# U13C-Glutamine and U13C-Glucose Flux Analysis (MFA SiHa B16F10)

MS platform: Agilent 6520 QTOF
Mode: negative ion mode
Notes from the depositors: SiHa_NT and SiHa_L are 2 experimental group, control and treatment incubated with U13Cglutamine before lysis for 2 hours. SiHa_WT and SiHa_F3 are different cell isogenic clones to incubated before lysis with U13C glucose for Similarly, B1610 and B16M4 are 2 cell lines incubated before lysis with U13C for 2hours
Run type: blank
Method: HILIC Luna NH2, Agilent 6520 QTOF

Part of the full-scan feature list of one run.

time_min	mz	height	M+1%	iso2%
27.74	545.099	2.5e3	-	-
27.76	359.118	6.1e3	35	24
27.77	543.100	8.5e3	-	-
27.77	468.164	2.3e3	-	-
27.77	146.028	2.0e3	-	-
27.77	311.114	1.9e3	-	-
27.81	465.171	3.6e4	34	15
27.82	405.156	1.7e5	31	13
27.82	441.132	4.1e4	33	45
27.84	544.102	4.0e3	-	-
27.86	427.139	2.4e3	-	-
27.97	211.079	2.5e3	-	-
27.99	208.071	2.0e3	-	-
28.01	263.005	9.5e3	-	-
28.02	194.906	4.0e3	-	-
28.12	480.178	3.7e3	-	-
28.16	515.151	2.1e3	50	-
28.17	479.174	8.9e3	-	-
28.24	436.970	2.5e3	-	-
28.24	364.889	1.9e3	-	-
28.27	194.931	2.0e3	-	-
28.41	414.873	2.8e3	-	-
28.41	338.896	2.6e3	-	-
28.44	393.288	2.0e3	-	-
28.46	293.891	2.4e3	-	-
28.56	210.931	2.2e3	-	-
28.57	393.290	2.7e3	-	-
28.61	553.195	1.8e3	-	-
28.64	392.291	7.7e3	-	-
28.64	409.244	4.6e3	37	-
28.66	208.071	1.9e3	-	-
28.67	331.268	2.8e4	27	9
28.67	637.207	4.3e3	-	-
28.69	367.244	2.9e3	-	-
28.71	391.289	2.7e4	-	-
28.71	636.210	4.4e3	-	-
28.71	398.863	2.7e3	25	-
28.72	599.231	2.2e4	-	-
28.76	247.046	1.8e3	-	-
28.77	600.234	1.1e4	47	18
28.77	635.208	8.9e3	-	-
28.77	638.210	2.1e3	41	-
28.79	535.808	1.8e3	-	-
28.81	395.868	3.0e3	-	-
28.89	396.865	1.1e4	31	-
28.89	456.832	3.5e3	-	-
28.91	659.198	3.0e3	55	-
29.01	476.840	2.7e3	-	-
29.01	194.936	1.8e3	-	-
29.02	534.808	4.3e3	-	-
29.06	235.180	1.8e3	-	-
29.07	474.842	8.7e3	40	-
29.12	473.845	2.3e3	-	-
29.32	289.056	1.9e3	-	-
29.44	194.938	1.9e3	-	-
29.47	247.045	1.9e3	-	-
29.49	211.078	2.1e3	-	-
29.54	235.182	1.8e3	-	-
29.61	412.824	2.3e3	-	-
29.62	329.288	7.5e3	30	-
29.69	289.059	2.0e3	-	-
29.71	389.309	2.0e4	29	-
29.81	247.048	1.9e3	-	-
30.16	793.308	3.3e3	70	-
30.29	247.044	2.2e3	-	-
30.31	417.073	7.0e3	24	-
30.31	435.084	2.9e3	-	-
30.31	326.031	2.1e3	-	-
30.41	233.924	1.9e3	-	-
30.59	156.944	1.8e3	-	-
30.61	193.054	2.2e3	-	-
30.61	233.046	1.9e3	-	-
30.64	275.107	2.1e3	-	-
30.74	211.078	2.2e3	-	-
31.12	289.058	2.2e3	-	-
31.19	194.933	1.8e3	-	-
31.47	275.106	1.8e3	-	-
31.56	235.181	1.9e3	-	-
31.61	271.098	3.2e3	-	-
31.62	233.045	1.8e3	-	-
31.79	289.060	1.9e3	-	-
31.86	356.994	1.9e3	-	-
31.89	156.946	1.9e3	-	-
31.97	271.099	3.8e3	-	-
32.04	289.057	2.4e3	-	-
32.22	211.077	1.9e3	-	-
32.37	289.060	2.0e3	-	-
33.01	177.041	1.8e3	-	-
33.12	417.072	8.0e3	28	-
33.12	435.084	2.9e3	34	-
33.12	326.031	2.2e3	31	-
33.37	194.936	2.0e3	-	-
33.71	211.077	1.8e3	-	-
33.86	233.046	1.9e3	-	-
34.32	211.077	1.9e3	-	-
34.59	247.044	3.4e3	-	-
34.62	263.007	3.2e3	-	-
